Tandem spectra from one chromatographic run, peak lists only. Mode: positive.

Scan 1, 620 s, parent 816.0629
m/z;相対強度
816.064;100
814.546;8
184.072;2
184.890;2
117.092;1
284.813;1

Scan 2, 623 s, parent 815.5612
m/z;相対強度
815.559;100
284.816;2
184.074;2
813.563;1
184.890;1
679.470;1
136.053;1
400.741;1

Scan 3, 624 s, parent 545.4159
m/z;相対強度
261.146;100
545.409;61
543.388;18
184.890;16
181.088;13
242.846;11

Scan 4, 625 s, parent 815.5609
m/z;相対強度
815.561;100
80.949;1
284.812;1
82.945;1
157.122;1
813.545;1
813.604;1
184.079;1
813.956;1

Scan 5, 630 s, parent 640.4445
m/z;相対強度
640.446;100
283.264;22
311.294;15
138.906;11
638.607;8
137.056;6
80.951;6
312.297;6
637.390;5
146.914;5
184.893;5

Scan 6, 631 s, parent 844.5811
m/z;相対強度
844.582;100
342.770;4

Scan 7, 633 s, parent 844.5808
m/z;相対強度
844.583;100
344.777;2
197.089;2
190.904;2

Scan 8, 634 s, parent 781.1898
m/z;相対強度
781.188;100
356.075;8
355.070;7
359.026;5
357.070;5
373.102;4
342.776;4
285.006;4
371.102;3
358.070;3
300.061;3
287.008;3
779.524;3
223.062;3
431.091;3
299.070;3
281.054;2
372.103;2
162.911;2
429.089;2
415.041;2
181.083;2
284.814;2
167.052;2
430.084;2
361.024;2
311.150;2
184.890;2
163.000;2
779.415;2
224.063;2
227.046;2
359.076;2

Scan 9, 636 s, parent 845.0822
m/z;相対強度
845.082;100
843.569;8
284.813;2
795.544;2
142.940;1
197.078;1
190.898;1
355.162;1
563.384;1
389.248;1
843.478;1
342.781;1
737.513;1
790.516;1
797.597;1

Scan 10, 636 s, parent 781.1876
m/z;相対強度
781.188;100
355.070;11
356.074;11
357.069;9
223.064;8
300.062;6
373.099;6
299.060;3
281.054;3
283.055;3
371.105;3
359.028;3
429.090;2
343.020;2
431.076;2
359.063;2
107.967;2
149.042;2
360.035;2

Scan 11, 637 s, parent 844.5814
m/z;相対強度
844.582;100
447.297;1
297.132;1
87.044;1
783.181;1
251.126;1

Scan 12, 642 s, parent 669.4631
m/z;相対強度
669.466;100
311.295;18
284.821;7
197.076;6
667.404;6
652.636;5
263.128;5
312.297;5

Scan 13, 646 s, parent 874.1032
m/z;相対強度
874.103;100
872.603;11
284.813;3
372.171;2
209.080;2
447.289;2

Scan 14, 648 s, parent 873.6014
m/z;相対強度
873.603;100
206.904;2
679.473;1
255.122;1

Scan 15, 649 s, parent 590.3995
m/z;相対強度
590.396;100
587.551;23
588.548;7
80.948;6
267.122;6
123.042;5
253.107;5
181.085;4
137.059;4
309.342;4
588.401;4
587.425;4
142.939;4
179.068;3

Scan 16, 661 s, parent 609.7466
m/z;相対強度
609.747;100
123.042;7
197.077;5
237.112;5
607.391;5
310.311;4
607.440;4
235.127;3
607.531;3
309.134;3
285.019;3
445.236;3

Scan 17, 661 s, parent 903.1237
m/z;相対強度
903.124;100
901.609;5
140.068;4
190.900;3
217.102;3

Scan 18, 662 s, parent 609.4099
m/z;相対強度
609.411;100
107.968;4
607.527;3
197.078;3
251.127;3
282.283;3
283.258;3
606.427;2
237.110;2
310.311;2
325.319;2
251.084;2
329.163;2
211.100;2

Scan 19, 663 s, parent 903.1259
m/z;相対強度
903.127;100
901.615;5
737.510;3
339.165;2

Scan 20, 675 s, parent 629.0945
m/z;相対強度
629.094;100
137.058;2
627.508;2
237.106;2
195.099;1
235.131;1
505.339;1
115.964;1
317.171;1
253.103;1
245.077;1
293.134;1
295.114;1

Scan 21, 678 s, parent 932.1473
m/z;相対強度
932.145;100
930.641;3

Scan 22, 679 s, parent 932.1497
m/z;相対強度
932.144;100
107.969;3
930.644;3

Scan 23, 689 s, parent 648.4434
m/z;相対強度
648.442;100
123.039;2
223.100;2
645.471;2
193.085;2
196.870;1
195.101;1
177.085;1

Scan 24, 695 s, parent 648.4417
m/z;相対強度
648.442;100
329.155;1
197.081;1
389.251;1
645.568;1
646.438;1
107.968;1
293.190;1
123.040;1
646.501;1
193.090;1
645.475;1
351.226;1
165.054;1
437.271;1
341.161;1
645.329;1
255.120;1
164.085;1
447.297;1
467.304;1

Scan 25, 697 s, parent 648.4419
m/z;相対強度
648.441;100
107.966;2
123.041;1
195.105;1
181.085;1
506.337;1
267.120;1
447.299;1
467.314;1
137.055;1
175.037;1
233.116;1
337.199;1
645.482;1
646.515;1

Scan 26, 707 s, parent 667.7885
m/z;相対強度
667.788;100
197.078;3
648.441;2
665.576;2
132.987;2
137.057;2
235.133;2
189.051;2
158.963;2
664.465;2
311.295;2
123.039;2
163.072;1
267.121;1

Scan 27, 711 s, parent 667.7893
m/z;相対強度
667.788;100
311.291;2
158.967;1
123.042;1
255.122;1
664.470;1
209.077;1
197.083;1
313.199;1
125.020;1
216.925;1
309.131;1
191.069;1
447.295;1
90.975;1
221.120;1
289.101;1
467.313;1
267.122;1
227.092;1
375.216;1
243.939;1
249.115;1
563.362;1

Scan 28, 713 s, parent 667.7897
m/z;相対強度
667.789;100
311.297;2
664.467;1
665.455;1
313.199;1
226.952;1
438.287;1
251.127;1
147.004;1
186.123;1
107.968;1
312.303;1
197.079;1
665.417;1
440.206;1
438.796;1
181.086;1
409.772;1
223.096;1

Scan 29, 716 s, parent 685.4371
m/z;相対強度
685.437;100

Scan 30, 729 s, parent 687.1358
m/z;相対強度
687.135;100
685.438;68
685.620;2

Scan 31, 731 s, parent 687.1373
m/z;相対強度
687.136;100
685.438;43
216.925;1

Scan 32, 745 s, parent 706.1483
m/z;相対強度
706.149;100
686.801;6
226.955;5
687.134;5
253.102;4
216.923;4
197.080;4
158.966;3
295.151;3
505.354;3
702.428;3

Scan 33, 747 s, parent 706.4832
m/z;相対強度
706.483;100
243.942;3
686.811;2
123.041;2
425.215;2
385.191;2
341.155;2
197.078;2
293.104;2
158.963;2
132.989;2
687.466;2
226.956;2
704.396;2
525.368;1

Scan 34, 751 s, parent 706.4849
m/z;相対強度
706.484;100
158.965;2
181.082;2
90.976;2
197.077;1
231.064;1
409.267;1
226.954;1
175.037;1
551.335;1
679.460;1
181.046;1
313.197;1
704.360;1
704.540;1

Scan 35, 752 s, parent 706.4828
m/z;相対強度
706.483;100
123.039;1
333.198;1
90.975;1
251.129;1
704.427;1
496.328;1
197.084;1
525.356;1
191.032;1
516.341;1
703.379;1
205.045;1
704.522;1
401.177;1
642.764;1

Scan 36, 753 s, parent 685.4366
m/z;相対強度
685.438;100
683.629;7
226.951;5
683.435;5
123.042;4
239.091;4
195.097;4
237.113;4
255.118;3
158.964;3
107.968;3
683.501;3
367.201;3
209.074;3
90.976;3
379.177;3
132.991;3

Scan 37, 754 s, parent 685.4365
m/z;相対強度
685.437;100
226.953;6
216.923;5
683.430;5
158.965;5
683.463;5
181.085;5
683.646;4
237.109;4
197.078;4
683.347;3
123.042;3
309.174;3
243.941;3
163.072;3
64.978;3
215.026;2

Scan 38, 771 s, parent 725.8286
m/z;相対強度
725.827;100
685.439;38
686.439;17
209.078;4
687.443;4
724.250;3
307.115;3
158.962;3
723.408;2
137.060;2
237.112;2
367.209;2
197.079;2
179.067;2
341.157;2
293.134;2

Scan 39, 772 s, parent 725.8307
m/z;相対強度
725.830;100
685.435;30
686.437;13
687.438;4
226.954;3
253.102;3
216.925;2
295.154;2
90.976;2
723.483;2
351.148;2
237.109;2
724.245;2
325.122;2
722.500;2
205.041;2

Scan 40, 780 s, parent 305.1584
m/z;相対強度
305.158;100
303.141;12
132.987;11
167.994;7
91.055;5
212.238;5

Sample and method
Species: Homo sapiens
Mass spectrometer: maXis
Study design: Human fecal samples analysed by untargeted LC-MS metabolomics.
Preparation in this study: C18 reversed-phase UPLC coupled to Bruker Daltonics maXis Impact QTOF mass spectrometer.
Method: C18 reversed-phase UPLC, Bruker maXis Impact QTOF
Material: feces
Data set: ONR - Human- QTOF
Tags: human, fecal
